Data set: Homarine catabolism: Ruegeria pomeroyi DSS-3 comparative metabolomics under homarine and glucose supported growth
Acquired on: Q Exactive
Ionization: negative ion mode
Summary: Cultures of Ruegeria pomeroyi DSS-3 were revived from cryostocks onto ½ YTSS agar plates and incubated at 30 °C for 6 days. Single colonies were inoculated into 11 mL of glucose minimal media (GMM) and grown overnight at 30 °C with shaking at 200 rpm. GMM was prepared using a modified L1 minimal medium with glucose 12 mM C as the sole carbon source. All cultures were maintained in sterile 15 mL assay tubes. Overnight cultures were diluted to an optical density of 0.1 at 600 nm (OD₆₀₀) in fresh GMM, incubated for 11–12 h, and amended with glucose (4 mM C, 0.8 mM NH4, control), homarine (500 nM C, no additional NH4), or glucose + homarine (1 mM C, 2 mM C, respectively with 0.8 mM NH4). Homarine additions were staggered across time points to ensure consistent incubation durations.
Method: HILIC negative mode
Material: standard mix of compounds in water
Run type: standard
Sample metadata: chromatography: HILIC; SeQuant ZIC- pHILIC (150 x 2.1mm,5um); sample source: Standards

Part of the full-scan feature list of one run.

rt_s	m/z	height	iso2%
851	62.9961	4.5e6	-
851	74.9925	9.1e5	-
851	689.0876	6.1e5	-
851	236.9377	4.6e5	-
851	118.9409	4.0e5	-
852	96.9588	3.3e7	-
852	79.9561	6.8e5	-
852	75.0075	6.7e5	-
853	194.9268	4.7e6	-
854	98.9546	1.5e6	-
861	196.9227	3.9e5	-
862	174.9366	8.3e5	-
863	112.9844	3.8e5	-
868	109.0395	9.3e5	-
868	132.0556	7.6e5	-
870	81.0445	4.6e5	-
872	90.9701	5.6e5	-
873	75.0075	4.5e5	-
877	81.0446	4.7e5	-
880	90.9701	5.9e5	-
880	191.0191	4.6e5	-
882	109.0395	1.0e6	-
882	81.0446	5.2e5	-
883	80.9639	5.2e5	-
887	90.9701	6.1e5	-
888	66.0085	3.8e5	-
898	90.9701	6.4e5	-
898	75.0075	4.2e5	-
901	91.0289	5.3e5	-
902	90.9702	5.5e5	-
904	132.0557	8.4e5	-
909	116.9274	5.3e5	-
910	61.9871	9.6e5	-
910	80.9639	4.7e5	-
910	75.0075	4.2e5	-
916	83.0238	9.8e5	-
917	107.0351	1.2e6	-
917	109.0395	1.0e6	-
917	91.0289	6.2e5	-
917	81.0446	5.0e5	-
917	136.0506	4.1e5	-
917	82.0286	3.9e5	-
918	75.0075	4.0e5	-
921	132.0556	6.2e5	-
923	90.9701	6.6e5	-
925	81.0445	4.3e5	-
930	61.9871	8.2e5	-
930	80.9639	4.9e5	-
930	75.0075	4.0e5	-
934	132.0557	8.5e5	-
937	81.0446	5.4e5	-
945	96.9589	6.2e5	-
946	74.9926	1.1e6	-
946	61.9871	8.2e5	-
946	80.9639	4.1e5	-
953	116.9274	7.2e5	-
955	107.0351	1.7e6	-
955	109.0395	1.4e6	-
955	132.0556	1.1e6	-
955	145.0510	7.0e5	-
955	81.0445	5.5e5	-
955	92.0242	5.1e5	-
955	148.0506	5.0e5	-
955	122.0348	3.9e5	-
955	131.0353	3.6e5	29
958	61.9871	7.8e5	-
959	80.9639	4.3e5	-
962	83.0238	1.1e6	-
962	81.0446	5.4e5	-
965	96.9588	6.9e5	-
966	61.9871	1.5e6	-
966	66.0085	1.3e6	-
966	90.9701	8.1e5	-
966	80.9639	4.6e5	-
968	75.0075	3.8e5	-
973	80.9639	4.1e5	-
977	75.0075	4.1e5	-
978	80.9639	6.8e5	-
979	96.9589	5.0e5	-
983	132.0556	9.1e5	-
983	82.0286	5.1e5	-
985	112.9844	3.8e5	-
986	75.0075	3.9e5	-
989	81.0446	4.9e5	-
990	116.9274	5.7e5	-
992	83.0238	8.4e5	-
997	83.0238	1.3e6	-
997	109.0395	1.2e6	-
997	81.0445	5.2e5	-
997	65.0132	4.7e5	-
997	92.0242	3.9e5	-
1000	96.9588	4.1e5	-
1005	83.0238	8.6e5	-
1005	81.0445	4.4e5	-
1005	75.0075	3.8e5	-
1009	80.9639	4.8e5	-
1010	109.0395	9.4e5	-
1013	109.0395	1.0e6	-
1018	81.0445	4.7e5	-
1025	132.0556	6.0e5	-
1026	109.0395	9.0e5	-
1028	112.9844	3.8e5	-
1029	80.9639	5.2e5	-
1038	81.0445	4.1e5	-
1043	109.0395	8.1e5	-
1044	75.0075	3.7e5	-
1046	109.0395	7.7e5	-
1047	81.0445	4.5e5	-
1053	80.9639	1.0e6	-
1053	61.9870	7.6e5	-
1053	112.9844	5.2e5	-
1056	109.0395	9.7e5	-
1056	81.0445	4.4e5	-
1056	75.0075	4.2e5	-
1059	61.9870	8.0e5	-
1064	90.9701	8.8e5	-
1073	132.0556	8.1e5	-
1075	107.0353	8.2e5	-
1076	80.9639	5.6e5	-
1086	81.0445	5.8e5	-
1087	83.0238	1.8e6	-
1087	132.0556	1.2e6	-
1087	91.0289	9.4e5	-
1087	68.0129	6.9e5	-
1087	122.0348	6.4e5	-
1087	92.0242	6.0e5	-
1087	65.0132	5.5e5	-
1087	120.0555	5.2e5	-
1087	82.0286	5.2e5	-
1087	130.0400	4.3e5	-
1087	66.0085	3.8e5	-
1090	81.0445	6.0e5	-
1091	107.0351	2.1e6	-
1091	131.0352	4.9e5	-
1091	121.0508	4.6e5	-
1100	61.9871	7.6e5	-
1102	132.0556	9.6e5	-
1106	81.0445	5.0e5	-
1107	91.0289	7.0e5	-
1114	61.9870	6.6e5	-
1115	81.0445	4.9e5	-
1119	80.9639	5.9e5	-
1120	83.0238	9.9e5	-
1121	80.9639	5.4e5	-
1126	122.0348	3.9e5	-
1127	83.0238	1.0e6	-
1136	80.9639	4.7e5	-
1137	122.0348	4.1e5	-
1137	112.9844	3.9e5	-
1140	83.0238	1.4e6	-
1152	81.0445	5.6e5	-
1153	83.0238	1.7e6	-
1153	132.0556	1.0e6	-
1153	91.0289	8.0e5	-
1153	82.0286	5.2e5	-
1157	61.9871	9.0e5	-
1157	80.9639	5.1e5	-
1167	61.9871	7.5e5	-
1168	81.0445	5.3e5	-
1172	82.0285	5.9e5	-
1172	80.9639	4.1e5	-
1172	112.9844	3.9e5	-
1173	65.0132	5.8e5	-
1180	61.9870	6.7e5	-
1182	91.0289	7.2e5	-
1182	81.0445	5.1e5	-
1189	82.0286	4.8e5	-
1190	80.9639	4.2e5	-
1194	132.0556	9.9e5	-
1196	112.9844	4.1e5	-
1197	80.9639	4.4e5	-
1199	82.0286	4.7e5	-
1200	91.0289	7.3e5	-
1200	61.9870	6.8e5	-
1200	65.0132	4.9e5	-
1201	80.9639	4.4e5	-
1212	82.0285	4.2e5	-
1219	80.9639	5.3e5	-
1219	112.9844	4.8e5	-
1221	82.0286	4.7e5	-
1222	132.0556	9.3e5	-
1222	81.0445	4.9e5	-
1226	61.9870	6.7e5	-
1230	112.9844	4.0e5	-
1234	81.0445	4.6e5	-
1234	82.0285	4.1e5	-
1235	80.9639	4.6e5	-
1236	112.9843	3.9e5	-
1237	131.0352	3.8e5	-
1238	90.9701	9.4e5	-
1242	112.9844	4.2e5	-
1243	81.0445	4.8e5	-
1247	91.0289	8.4e5	-
1248	80.9639	3.8e5	-
1254	132.0556	1.1e6	-
1254	81.0445	5.4e5	-
1256	82.0286	6.2e5	-
1256	122.0348	6.0e5	-
1256	65.0132	5.9e5	-
1256	107.0239	4.0e5	-
